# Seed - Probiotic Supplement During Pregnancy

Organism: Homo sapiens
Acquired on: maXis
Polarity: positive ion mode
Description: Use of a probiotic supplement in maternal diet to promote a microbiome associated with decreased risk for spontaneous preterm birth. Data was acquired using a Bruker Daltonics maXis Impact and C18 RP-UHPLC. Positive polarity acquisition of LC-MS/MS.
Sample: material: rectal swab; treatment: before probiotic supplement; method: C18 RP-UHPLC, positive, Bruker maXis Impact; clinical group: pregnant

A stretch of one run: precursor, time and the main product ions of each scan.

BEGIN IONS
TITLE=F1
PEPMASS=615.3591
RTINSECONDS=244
177.115 100
133.086 89
89.063 87
166.091 50
612.327 43
540.004 39
END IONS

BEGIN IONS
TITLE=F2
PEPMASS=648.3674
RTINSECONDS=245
648.367 100
337.110 5
233.083 2
645.362 1
144.077 1
133.091 1
177.115 1
646.363 1
166.095 1
338.112 1
184.078 1
349.206 1
89.061 1
645.862 1
END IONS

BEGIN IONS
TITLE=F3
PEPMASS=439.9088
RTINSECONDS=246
233.081 100
439.910 40
437.257 34
438.250 19
437.894 12
189.046 8
144.077 8
231.098 7
END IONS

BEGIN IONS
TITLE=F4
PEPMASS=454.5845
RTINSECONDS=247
452.911 100
233.078 56
452.248 52
277.099 40
197.015 36
247.095 34
147.118 34
207.060 33
435.278 32
249.149 26
179.003 26
177.115 25
451.267 25
240.108 21
END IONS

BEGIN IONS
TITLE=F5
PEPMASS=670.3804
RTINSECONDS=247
670.381 100
133.089 4
667.367 2
177.116 2
349.159 1
668.372 1
622.043 1
394.984 1
END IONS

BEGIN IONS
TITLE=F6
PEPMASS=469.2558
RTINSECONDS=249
469.256 100
467.252 55
233.079 51
261.115 36
133.090 21
466.271 20
177.114 19
161.068 17
160.995 17
240.110 17
409.223 17
102.069 15
284.139 14
165.094 14
END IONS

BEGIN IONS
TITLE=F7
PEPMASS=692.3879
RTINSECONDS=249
692.390 100
177.116 5
89.061 4
155.098 3
166.090 3
622.037 3
689.383 2
END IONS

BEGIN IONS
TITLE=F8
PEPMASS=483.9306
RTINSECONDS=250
483.930 100
481.925 22
482.257 14
233.077 13
89.061 11
251.082 6
133.087 5
481.268 4
261.107 4
END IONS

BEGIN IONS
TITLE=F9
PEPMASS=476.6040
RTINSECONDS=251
133.088 100
177.112 88
73.031 71
89.062 62
102.070 56
233.082 48
80.057 35
160.993 31
474.253 31
265.141 22
END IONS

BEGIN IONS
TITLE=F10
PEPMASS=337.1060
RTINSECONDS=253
337.105 100
335.183 73
271.086 19
209.049 14
215.025 14
END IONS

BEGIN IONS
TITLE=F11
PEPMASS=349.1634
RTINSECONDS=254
349.163 100
333.206 7
347.188 5
229.077 4
211.065 4
249.152 3
END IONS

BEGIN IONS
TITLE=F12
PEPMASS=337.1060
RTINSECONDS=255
335.184 100
337.105 28
320.183 5
237.108 4
END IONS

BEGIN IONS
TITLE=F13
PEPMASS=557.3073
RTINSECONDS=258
557.308 100
133.089 23
89.062 20
555.295 15
177.114 14
166.093 11
102.069 9
437.231 7
347.177 7
215.128 6
144.077 5
233.070 5
146.094 5
245.072 5
END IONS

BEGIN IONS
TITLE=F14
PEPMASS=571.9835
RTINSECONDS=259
571.983 100
133.087 27
365.138 16
570.313 14
177.115 8
337.102 7
89.061 6
261.109 6
144.081 5
102.070 5
124.081 4
569.285 4
90.064 4
80.056 4
END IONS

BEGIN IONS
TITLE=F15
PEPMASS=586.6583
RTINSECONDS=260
586.657 100
133.087 40
177.113 29
89.060 16
144.079 16
124.082 10
584.982 10
584.660 9
146.096 8
134.093 8
525.284 7
558.012 7
215.128 6
221.141 6
END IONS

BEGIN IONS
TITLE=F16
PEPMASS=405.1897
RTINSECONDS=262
405.189 100
227.130 13
149.059 12
403.209 7
179.002 5
125.097 5
403.258 5
END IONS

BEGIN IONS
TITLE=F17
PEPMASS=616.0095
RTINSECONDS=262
616.012 100
133.088 22
540.006 17
614.341 16
477.994 12
144.078 11
613.323 7
331.953 6
89.062 6
558.019 6
614.000 6
413.976 5
177.112 5
188.109 5
END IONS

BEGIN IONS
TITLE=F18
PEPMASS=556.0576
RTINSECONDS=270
261.111 100
133.087 28
556.055 21
295.083 18
262.117 16
333.062 15
315.054 14
89.061 10
319.190 10
177.113 8
317.175 8
188.108 7
144.079 7
296.092 6
END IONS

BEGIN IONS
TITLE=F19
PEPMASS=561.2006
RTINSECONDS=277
323.081 100
295.087 42
341.092 29
313.097 22
277.076 20
261.110 20
160.992 18
179.003 16
197.013 14
324.085 12
215.023 7
296.090 7
262.114 7
515.195 4
END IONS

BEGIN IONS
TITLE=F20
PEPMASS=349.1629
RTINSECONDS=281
349.164 100
181.051 12
347.186 9
137.027 8
149.062 8
347.146 7
97.103 4
171.103 4
93.071 4
211.070 3
END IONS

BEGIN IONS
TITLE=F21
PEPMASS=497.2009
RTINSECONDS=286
259.095 100
261.111 54
260.099 17
437.179 14
497.200 12
377.159 7
262.113 5
END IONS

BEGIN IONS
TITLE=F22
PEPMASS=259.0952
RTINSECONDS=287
259.095 100
159.041 5
END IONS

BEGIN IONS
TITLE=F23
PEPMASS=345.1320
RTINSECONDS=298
345.132 100
179.071 50
135.045 43
149.062 30
105.035 17
163.077 11
239.070 8
77.040 6
106.040 6
123.088 4
END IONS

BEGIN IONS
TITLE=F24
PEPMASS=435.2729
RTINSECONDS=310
435.274 100
433.254 24
149.062 10
105.035 10
197.013 6
335.182 6
432.276 5
417.265 4
233.074 3
END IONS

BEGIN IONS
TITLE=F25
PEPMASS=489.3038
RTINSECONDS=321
489.305 100
487.303 5
261.111 3
487.257 2
289.186 2
371.187 2
353.178 2
END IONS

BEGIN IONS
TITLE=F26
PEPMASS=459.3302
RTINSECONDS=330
459.327 100
457.310 10
457.258 8
149.060 6
105.033 6
END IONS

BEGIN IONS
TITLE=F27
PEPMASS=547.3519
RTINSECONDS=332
307.094 100
545.354 35
308.100 22
387.242 21
337.110 20
261.108 13
149.059 8
249.149 8
338.109 7
233.080 7
125.099 6
429.257 6
433.294 6
83.088 6
END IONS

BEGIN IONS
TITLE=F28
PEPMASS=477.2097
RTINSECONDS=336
149.061 100
477.210 44
429.341 13
105.036 10
257.100 9
150.065 9
193.090 7
475.303 6
361.129 6
475.270 5
163.076 5
475.229 5
END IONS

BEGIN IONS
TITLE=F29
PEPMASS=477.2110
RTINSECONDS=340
477.210 100
415.186 54
355.170 49
475.206 48
161.037 34
163.077 26
257.101 23
149.024 17
361.128 15
416.190 12
223.096 11
295.147 10
475.325 9
149.061 7
END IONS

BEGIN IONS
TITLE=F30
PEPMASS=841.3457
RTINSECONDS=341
841.344 100
781.328 36
721.302 20
782.329 14
661.290 8
601.264 6
339.198 6
541.242 6
722.313 5
279.177 5
662.286 4
221.133 4
783.343 3
723.311 2
END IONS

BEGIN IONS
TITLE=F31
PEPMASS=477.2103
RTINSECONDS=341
477.209 100
163.077 90
149.025 57
105.035 43
355.170 41
475.207 35
257.102 30
161.038 27
415.184 26
361.132 22
475.309 15
164.079 12
362.127 9
356.169 8
END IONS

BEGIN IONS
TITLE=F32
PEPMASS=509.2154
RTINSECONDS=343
509.214 100
261.112 11
507.324 10
233.079 9
506.317 7
438.192 7
125.097 6
133.103 5
135.080 5
507.279 5
262.111 5
506.355 4
139.079 4
99.047 4
END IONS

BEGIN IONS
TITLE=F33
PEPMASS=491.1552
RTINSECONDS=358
334.097 100
149.061 89
105.035 60
475.108 55
371.082 23
160.993 15
476.112 15
179.003 12
335.100 11
267.056 10
249.045 10
150.065 9
197.014 9
389.093 8
END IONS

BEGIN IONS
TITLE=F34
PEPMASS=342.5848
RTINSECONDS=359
105.035 100
149.061 63
220.991 14
265.016 13
283.028 12
212.987 12
239.001 12
194.976 9
106.039 9
182.976 7
177.001 6
204.971 6
150.065 6
77.041 5
END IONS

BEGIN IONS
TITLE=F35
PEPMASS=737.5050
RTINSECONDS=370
737.504 100
734.327 3
735.331 1
674.308 1
421.199 1
675.308 1
337.108 1
614.284 1
554.259 1
434.220 1
END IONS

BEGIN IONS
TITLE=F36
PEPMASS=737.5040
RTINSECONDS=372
737.503 100
734.328 4
674.300 2
735.322 2
337.107 2
735.432 1
614.284 1
735.483 1
675.309 1
351.213 1
158.108 1
733.320 1
END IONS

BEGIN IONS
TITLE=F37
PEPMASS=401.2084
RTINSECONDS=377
401.208 100
345.146 33
271.072 13
346.151 7
289.086 5
149.062 3
179.006 3
105.037 2
115.959 2
160.992 2
357.146 2
399.313 2
197.018 2
149.134 1
END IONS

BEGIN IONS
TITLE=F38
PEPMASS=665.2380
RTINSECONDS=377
351.122 100
337.107 75
352.126 20
338.109 15
END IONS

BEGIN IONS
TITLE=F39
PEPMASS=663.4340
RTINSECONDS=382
663.433 100
345.183 31
346.186 13
337.106 10
661.399 9
351.127 6
347.188 5
329.203 4
660.393 4
338.111 4
357.150 2
661.882 2
311.195 2
177.115 2
END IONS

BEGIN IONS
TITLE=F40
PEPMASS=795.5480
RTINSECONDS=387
795.548 100
792.976 1
793.472 1
337.112 1
793.967 1
265.103 1
792.466 1
END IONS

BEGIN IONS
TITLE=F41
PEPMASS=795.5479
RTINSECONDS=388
795.547 100
407.189 1
792.963 1
792.472 1
793.485 1
408.187 1
337.104 1
END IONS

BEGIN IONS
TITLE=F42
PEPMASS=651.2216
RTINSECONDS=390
337.108 100
365.138 29
338.110 17
649.381 15
345.202 14
309.176 13
327.187 13
366.144 12
649.713 7
648.399 5
328.201 4
649.445 4
163.076 4
END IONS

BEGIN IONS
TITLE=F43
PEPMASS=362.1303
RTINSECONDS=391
105.036 100
163.078 42
160.993 23
179.004 17
197.015 14
106.039 8
215.024 8
164.081 4
END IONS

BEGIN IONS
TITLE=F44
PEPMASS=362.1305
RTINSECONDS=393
105.036 100
163.077 44
160.993 20
179.004 13
197.014 10
215.025 8
106.039 6
END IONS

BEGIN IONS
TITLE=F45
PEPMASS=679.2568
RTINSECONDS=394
337.108 100
365.139 58
338.111 20
366.143 11
END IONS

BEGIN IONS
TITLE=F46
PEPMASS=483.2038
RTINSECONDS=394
483.202 100
233.080 16
481.222 10
273.112 6
261.113 5
365.140 4
419.180 3
313.273 3
361.169 3
383.157 3
274.112 2
359.187 2
480.209 2
234.089 2
END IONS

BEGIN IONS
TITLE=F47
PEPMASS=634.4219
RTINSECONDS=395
632.380 100
632.882 81
154.087 40
365.140 35
337.109 32
631.386 23
454.357 19
142.087 12
371.170 11
124.081 10
573.183 10
436.342 9
366.143 8
338.108 7
END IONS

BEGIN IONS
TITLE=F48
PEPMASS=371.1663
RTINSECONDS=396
371.165 100
149.060 7
160.993 7
281.251 7
136.925 7
195.070 6
END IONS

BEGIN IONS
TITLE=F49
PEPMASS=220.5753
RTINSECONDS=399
105.035 100
160.994 77
179.004 43
197.015 41
77.042 27
215.025 17
147.986 14
81.035 13
165.996 11
117.003 10
150.985 9
108.976 7
163.027 6
161.097 6
END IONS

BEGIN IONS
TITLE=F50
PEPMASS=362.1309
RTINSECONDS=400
105.036 100
163.078 48
160.994 21
179.004 18
197.015 16
243.102 9
106.039 7
215.026 7
164.081 6
END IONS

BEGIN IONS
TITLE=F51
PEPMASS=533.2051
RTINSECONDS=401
163.078 100
105.036 91
503.142 86
362.131 51
399.116 36
381.105 35
504.146 26
301.112 23
521.152 17
160.994 13
164.081 11
179.005 10
197.015 8
382.109 8
END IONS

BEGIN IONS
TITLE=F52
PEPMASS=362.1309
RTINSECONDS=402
105.036 100
163.078 53
160.994 22
179.004 19
197.015 15
243.102 13
215.025 8
106.039 8
164.081 6
END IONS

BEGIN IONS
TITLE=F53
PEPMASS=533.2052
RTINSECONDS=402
163.078 100
105.036 90
503.142 82
362.131 43
399.116 36
381.105 33
504.145 23
301.112 22
521.153 15
160.994 12
164.081 12
179.005 10
149.062 9
382.108 8
END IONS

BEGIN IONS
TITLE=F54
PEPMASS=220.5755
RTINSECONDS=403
105.036 100
160.994 56
179.005 43
197.015 34
77.042 21
215.027 13
106.039 12
165.997 8
147.986 8
132.976 7
81.037 7
184.006 5
194.980 4
END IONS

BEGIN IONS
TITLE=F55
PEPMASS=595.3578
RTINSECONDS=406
595.353 100
593.348 12
593.681 11
133.088 5
89.062 3
177.115 3
121.067 2
451.233 2
247.209 2
407.208 1
166.094 1
124.084 1
144.078 1
102.070 1
END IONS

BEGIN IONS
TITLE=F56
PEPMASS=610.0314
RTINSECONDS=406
610.028 100
608.021 10
608.358 7
133.088 3
89.062 2
177.115 2
407.208 1
247.209 1
451.233 1
121.067 1
144.079 1
291.236 1
495.257 1
124.084 1
END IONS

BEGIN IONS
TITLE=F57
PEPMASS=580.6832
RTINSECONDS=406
580.677 100
579.006 12
578.671 12
133.089 4
89.063 3
578.369 3
121.067 2
177.116 2
247.209 2
407.208 2
451.234 2
578.871 2
495.262 1
144.079 1
END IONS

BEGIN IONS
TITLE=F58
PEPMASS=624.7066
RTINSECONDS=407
622.034 100
623.037 20
624.704 19
540.012 12
477.995 5
END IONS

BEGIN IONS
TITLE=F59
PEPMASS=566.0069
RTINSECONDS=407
566.001 100
563.995 14
564.330 12
133.089 4
89.062 4
121.067 3
177.115 3
407.208 2
451.236 2
247.208 2
495.261 1
144.079 1
563.501 1
124.083 1
END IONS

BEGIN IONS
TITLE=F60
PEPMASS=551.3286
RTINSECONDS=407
551.326 100
549.320 18
549.655 14
133.088 5
89.062 4
121.067 4
177.115 3
451.233 3
407.208 2
247.209 2
495.264 2
147.084 1
233.072 1
102.070 1
END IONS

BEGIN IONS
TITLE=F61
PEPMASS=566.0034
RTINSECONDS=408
566.002 100
563.996 14
564.330 13
133.088 4
89.062 4
407.209 2
121.067 2
177.116 2
451.236 2
495.260 1
247.207 1
563.501 1
144.079 1
563.407 1
END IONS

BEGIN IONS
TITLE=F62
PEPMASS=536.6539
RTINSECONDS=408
536.650 100
534.645 25
534.980 18
133.088 5
89.062 5
121.067 4
534.845 4
534.341 4
451.235 3
407.208 3
177.114 3
247.210 2
495.264 2
233.075 2
END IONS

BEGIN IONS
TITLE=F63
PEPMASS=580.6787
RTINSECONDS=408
580.678 100
578.670 12
579.005 11
578.368 8
133.089 4
578.867 4
89.062 4
177.115 3
121.066 3
407.209 3
247.208 2
451.232 2
277.099 2
124.084 1
END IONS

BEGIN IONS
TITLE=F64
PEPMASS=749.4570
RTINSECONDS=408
749.454 100
133.089 4
177.115 2
89.062 2
247.209 2
291.236 2
746.445 1
746.947 1
121.067 1
747.447 1
102.070 1
124.083 1
155.102 1
165.093 1
END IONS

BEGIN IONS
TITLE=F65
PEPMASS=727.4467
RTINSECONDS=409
727.443 100
133.089 3
89.063 2
291.237 1
724.435 1
247.210 1
177.116 1
724.937 1
121.068 1
124.084 1
165.094 1
102.070 1
725.439 1
155.103 1
END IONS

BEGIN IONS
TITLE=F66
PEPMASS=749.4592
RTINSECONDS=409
749.457 100
133.089 2
746.450 1
746.949 1
177.115 1
89.062 1
291.236 1
247.210 1
121.068 1
747.453 1
124.083 1
END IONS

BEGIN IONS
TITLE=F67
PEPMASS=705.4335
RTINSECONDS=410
705.430 100
133.089 3
365.141 3
89.063 2
702.419 2
247.210 1
291.237 1
177.115 1
121.068 1
702.923 1
124.083 1
102.070 1
703.426 1
366.145 1
END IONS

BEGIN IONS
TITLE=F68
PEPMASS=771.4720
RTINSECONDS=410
771.470 100
133.089 2
89.062 2
768.967 2
768.462 1
705.430 1
247.211 1
177.116 1
291.237 1
705.933 1
727.949 1
727.446 1
124.084 1
769.470 1
END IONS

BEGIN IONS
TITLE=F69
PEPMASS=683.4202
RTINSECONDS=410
683.417 100
133.089 3
680.408 2
89.063 2
247.209 1
177.116 1
291.237 1
680.912 1
121.068 1
124.083 1
165.095 1
102.071 1
681.414 1
END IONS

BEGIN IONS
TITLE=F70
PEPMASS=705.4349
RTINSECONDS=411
705.434 100
365.143 2
133.089 2
702.424 1
702.925 1
89.063 1
247.211 1
177.117 1
291.238 1
121.069 1
703.428 1
END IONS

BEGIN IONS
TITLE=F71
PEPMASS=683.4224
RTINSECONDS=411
683.420 100
133.090 2
680.412 2
680.914 1
247.211 1
89.063 1
291.238 1
177.117 1
121.068 1
681.417 1
END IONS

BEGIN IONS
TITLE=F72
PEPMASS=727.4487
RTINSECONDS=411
727.447 100
133.090 2
724.437 1
177.116 1
724.945 1
247.211 1
291.239 1
89.063 1
661.409 1
366.146 1
661.908 1
683.420 1
725.443 1
165.095 1
END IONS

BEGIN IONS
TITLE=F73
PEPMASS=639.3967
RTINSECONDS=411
639.394 100
133.090 3
636.385 2
121.069 1
247.211 1
636.886 1
89.063 1
177.117 1
291.238 1
596.340 1
637.388 1
165.095 1
124.084 1
102.071 1
END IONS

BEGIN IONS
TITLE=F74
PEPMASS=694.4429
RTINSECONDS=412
661.406 100
661.909 82
662.410 33
669.388 25
337.112 24
691.409 23
133.090 22
451.238 18
669.890 16
247.212 16
177.117 15
89.063 15
407.212 14
691.908 14
END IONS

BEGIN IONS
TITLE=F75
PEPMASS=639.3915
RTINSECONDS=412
639.390 100
636.380 2
133.089 1
636.882 1
89.063 1
247.210 1
637.384 1
121.068 1
177.116 1
END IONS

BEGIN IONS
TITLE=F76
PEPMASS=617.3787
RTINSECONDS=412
617.377 100
614.368 2
133.089 2
614.869 2
540.014 1
89.062 1
121.068 1
247.210 1
615.371 1
177.116 1
574.322 1
END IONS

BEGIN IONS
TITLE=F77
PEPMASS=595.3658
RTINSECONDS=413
595.363 100
592.355 2
133.089 2
592.856 2
121.068 1
247.209 1
89.062 1
593.358 1
177.115 1
552.305 1
291.236 1
165.094 1
124.084 1
END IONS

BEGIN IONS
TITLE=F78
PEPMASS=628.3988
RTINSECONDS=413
595.363 100
595.864 78
133.089 40
451.236 40
407.209 29
89.062 29
247.209 28
603.345 28
596.366 27
495.263 23
177.115 21
144.079 21
291.237 18
603.848 18
END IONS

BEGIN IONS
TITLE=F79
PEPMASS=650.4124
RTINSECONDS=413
617.376 100
617.877 72
618.380 31
337.110 25
625.358 25
647.381 17
133.089 17
89.063 15
625.862 15
407.210 14
177.116 14
451.234 14
247.210 13
646.881 12
END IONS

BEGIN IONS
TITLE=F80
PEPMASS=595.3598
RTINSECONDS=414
595.359 100
592.351 2
592.853 2
133.088 1
89.062 1
121.067 1
593.352 1
247.208 1
177.113 1
291.235 1
END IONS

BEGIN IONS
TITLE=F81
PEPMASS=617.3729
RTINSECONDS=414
617.372 100
540.010 3
614.363 2
614.866 2
133.088 1
477.994 1
337.107 1
558.019 1
121.068 1
177.114 1
89.062 1
615.369 1
455.991 1
247.209 1
END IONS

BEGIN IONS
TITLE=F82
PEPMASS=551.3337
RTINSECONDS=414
551.333 100
548.324 2
548.826 2
133.088 1
121.067 1
549.327 1
89.062 1
247.208 1
508.279 1
165.093 1
177.113 1
END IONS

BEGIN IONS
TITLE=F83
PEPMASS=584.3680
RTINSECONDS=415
551.333 100
551.834 78
133.088 55
451.235 48
89.062 44
581.335 38
407.207 36
559.314 35
247.208 31
552.335 30
495.258 29
177.114 29
144.079 23
233.072 18
END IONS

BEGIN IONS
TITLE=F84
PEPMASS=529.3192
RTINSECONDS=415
529.318 100
526.310 3
121.067 2
526.812 2
89.061 1
133.088 1
527.315 1
287.147 1
177.115 1
165.093 1
247.207 1
199.097 1
331.178 1
466.248 1
END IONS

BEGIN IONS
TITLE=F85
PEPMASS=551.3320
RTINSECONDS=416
551.331 100
548.323 2
548.824 2
133.087 1
121.066 1
549.327 1
247.208 1
89.062 1
END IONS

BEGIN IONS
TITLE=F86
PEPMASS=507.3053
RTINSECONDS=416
507.305 100
504.297 3
504.797 3
121.067 2
505.300 2
133.088 1
247.209 1
89.061 1
331.173 1
147.081 1
444.232 1
287.149 1
375.200 1
155.070 1
END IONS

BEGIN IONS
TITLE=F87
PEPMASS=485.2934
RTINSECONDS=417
485.292 100
482.287 6
482.786 4
483.287 2
121.066 2
133.087 2
89.062 1
199.097 1
251.081 1
331.178 1
375.201 1
171.067 1
287.149 1
243.123 1
END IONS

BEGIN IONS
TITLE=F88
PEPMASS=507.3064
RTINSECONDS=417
507.305 100
504.296 3
433.197 3
121.066 3
504.801 2
133.089 2
451.210 2
89.062 2
415.184 2
505.301 2
397.175 2
165.092 1
435.197 1
417.182 1
END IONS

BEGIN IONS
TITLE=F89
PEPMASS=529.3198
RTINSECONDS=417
529.319 100
526.643 5
527.315 3
526.314 3
526.976 3
121.067 3
526.810 2
133.088 2
89.063 1
177.113 1
527.644 1
247.207 1
165.092 1
243.122 1
END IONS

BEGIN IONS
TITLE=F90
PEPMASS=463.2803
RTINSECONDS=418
463.281 100
433.197 46
451.206 27
397.174 23
379.164 21
415.186 21
434.198 10
460.275 8
416.190 7
398.178 7
460.775 7
385.182 5
380.167 5
452.207 5
END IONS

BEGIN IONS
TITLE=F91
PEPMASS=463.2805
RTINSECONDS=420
433.195 100
397.174 56
379.164 55
415.185 52
451.204 49
416.188 19
434.199 15
380.167 10
461.279 10
452.206 9
460.282 8
398.173 8
435.194 7
133.087 6
END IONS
